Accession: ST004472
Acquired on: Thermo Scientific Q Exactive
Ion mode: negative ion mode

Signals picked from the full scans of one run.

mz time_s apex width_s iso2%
158.124 190 2.0e5 8 -
96.977 190 1.7e5 40 -
194.905 190 1.5e5 36 -
95.010 190 8.2e4 6 -
251.013 191 1.0e5 17 -
155.947 191 8.0e4 16 -
313.931 191 2.4e5 13 9
103.956 191 5.1e4 20 -
212.834 191 4.0e4 11 -
105.989 192 4.6e5 23 -
146.908 192 4.2e5 33 -
147.946 192 1.8e5 28 -
236.953 192 8.1e4 17 -
320.047 192 7.0e4 17 -
109.040 192 5.2e4 49 -
237.950 192 4.6e4 23 -
176.983 192 4.4e4 22 -
214.833 192 4.0e4 9 -
146.966 192 3.2e5 10 -
278.000 192 2.9e5 15 -
355.978 192 4.6e4 14 -
119.035 193 5.9e4 23 -
90.971 193 4.5e4 13 -
166.983 194 1.5e5 19 -
215.837 194 1.3e5 20 -
181.009 194 1.0e5 14 -
205.867 194 7.4e4 18 -
121.014 194 6.7e4 34 -
204.970 194 4.6e4 12 -
178.983 194 4.3e4 18 -
196.994 194 4.4e5 20 7
99.006 194 2.7e5 18 -
232.979 194 2.0e5 16 -
232.924 194 1.7e5 14 -
111.008 194 9.8e4 54 -
254.961 194 7.6e4 15 -
186.973 194 6.1e4 16 -
217.835 194 5.8e4 14 -
95.010 194 5.7e4 7 -
217.003 194 4.7e4 13 -
292.891 194 4.6e4 14 -
174.954 195 1.1e5 16 -
94.951 195 8.1e4 13 -
156.991 195 8.1e4 26 -
113.022 195 7.2e4 14 -
310.902 195 6.4e4 20 -
173.957 195 1.6e5 18 -
111.020 195 7.3e4 23 -
221.030 195 6.4e4 19 -
156.944 195 4.7e4 20 -
135.050 196 5.5e4 21 -
108.996 197 3.6e5 26 -
148.906 197 2.0e5 29 -
194.939 197 7.0e4 20 -
100.985 197 6.0e4 27 -
71.013 197 4.0e4 6 -
203.869 197 7.7e4 20 -
149.944 198 8.4e4 25 -
165.894 198 6.9e4 19 -
143.990 198 6.6e4 5 -
80.893 198 5.7e4 4 -
197.994 198 5.3e4 14 -
157.942 199 6.3e4 13 -
163.896 199 7.3e4 24 -
338.975 199 4.8e4 11 -
296.929 200 1.9e5 16 -
78.941 200 5.8e4 11 -
305.023 200 5.0e4 10 -
171.847 200 2.5e5 21 -
330.861 200 2.2e5 13 102
294.931 200 1.9e5 17 -
224.762 200 9.4e4 19 -
182.824 200 7.3e4 14 -
169.017 201 6.9e4 28 -
301.683 202 8.3e4 13 -
253.883 202 7.0e4 15 -
220.766 202 5.9e4 14 -
180.827 202 4.0e4 14 -
256.879 202 5.1e4 13 -
94.951 203 7.3e4 19 -
80.893 203 6.5e4 9 -
157.053 203 9.2e4 8 -
255.881 203 6.4e4 17 -
78.896 203 5.9e4 4 -
303.681 205 1.1e5 13 -
159.000 205 6.1e4 4 -
163.040 205 3.7e5 19 -
190.087 205 3.1e5 17 -
222.764 205 1.2e5 17 -
143.991 206 1.1e5 8 -
157.053 206 1.1e5 4 -
169.040 206 7.6e4 34 -
305.679 206 5.4e4 13 -
257.733 206 5.0e4 22 -
144.101 206 1.5e5 2 -
143.990 208 1.6e5 2 -
144.100 208 1.7e5 3 -
156.045 209 6.6e4 22 -
157.053 209 1.3e5 7 -
78.941 210 4.0e4 8 -
95.010 212 6.1e4 15 -
176.071 212 2.0e5 30 -
159.058 212 1.7e5 27 -
106.041 212 6.0e4 2 -
169.077 212 5.6e4 15 -
188.951 212 4.2e4 8 -
130.059 213 1.6e5 18 -
188.905 213 6.5e4 57 -
81.045 214 8.9e4 143 -
159.127 214 6.5e4 6 -
259.731 214 4.5e4 21 -
144.101 214 1.8e5 7 -
158.046 214 6.9e4 4 -
145.042 214 5.3e4 22 -
130.931 216 8.4e4 39 -
218.082 216 5.6e4 24 -
146.061 217 8.2e4 21 -
309.170 217 5.0e4 16 -
158.125 217 3.3e5 6 -
282.251 217 4.2e4 15 -
257.239 218 6.4e4 2 -
132.929 218 4.4e4 31 -
144.100 218 1.7e5 5 -
146.052 218 7.6e4 23 -
361.064 218 5.8e4 18 -
279.232 219 6.6e4 16 -
281.248 220 1.9e5 16 -
447.134 220 1.6e5 11 -
96.960 220 7.6e4 3 -
255.104 220 5.5e4 4 -
285.271 221 5.9e4 16 -
157.053 221 8.6e4 12 -
96.960 223 6.3e4 6 -
248.997 223 1.7e5 14 -
257.239 223 9.6e4 6 -
414.301 223 5.1e4 18 -
157.997 224 4.1e5 5 -
158.125 224 2.8e5 2 -
144.101 224 8.4e4 2 -
255.365 224 5.6e4 2 -
94.951 224 4.3e4 6 -
164.035 225 4.4e5 13 -
120.045 225 8.6e4 30 -
92.050 226 1.9e5 10 -
269.248 226 7.6e4 18 -
143.991 226 6.1e4 7 -
255.362 227 9.4e4 4 -
158.124 228 3.4e5 6 -
157.997 229 2.8e5 6 -
315.254 230 4.3e4 18 -
157.998 230 2.2e5 4 -
356.171 231 2.1e5 16 -
181.941 231 6.0e4 9 -
236.105 231 2.9e5 34 -
148.906 231 7.6e4 5 -
264.008 232 1.1e5 26 -
241.217 235 1.2e5 34 -
181.077 238 1.1e5 17 -
148.906 238 6.3e4 5 -
157.998 242 1.4e5 14 -
221.104 244 1.2e5 59 -
213.186 244 1.0e5 17 -
282.073 244 4.2e4 15 -
107.050 245 1.1e5 21 -
106.041 245 1.0e5 6 -
339.927 245 7.7e4 14 -
297.147 245 7.5e4 10 -
161.108 245 5.1e4 48 -
186.077 245 5.0e4 24 -
276.931 247 1.1e5 32 -
222.990 247 6.7e4 12 -
226.995 247 4.1e4 14 -
167.061 248 3.4e5 12 -
146.966 248 2.4e5 14 -
401.087 248 2.0e5 9 -
198.954 248 1.5e5 13 -
95.010 248 9.9e4 6 -
301.119 248 7.6e4 12 -
418.325 248 7.2e4 41 -
94.951 248 6.7e4 16 -
205.159 248 6.3e4 43 -
365.117 248 5.7e4 14 -
200.119 248 5.0e4 192 -
214.108 248 4.2e4 10 -
124.984 248 4.1e4 16 -
118.030 250 2.0e5 28 -
223.028 250 1.3e5 18 -
313.078 250 1.0e5 14 -
293.015 250 8.1e4 19 -
187.107 250 6.8e4 208 -
184.069 250 5.0e4 25 -
213.015 250 5.0e4 22 -
327.181 250 4.9e4 19 -
257.924 250 4.9e4 13 -
155.947 250 4.3e4 9 -
203.082 251 4.0e5 9 -
132.082 251 3.5e5 9 -
239.059 251 2.8e5 17 -
221.154 251 2.3e5 18 -
176.071 251 2.3e5 13 -
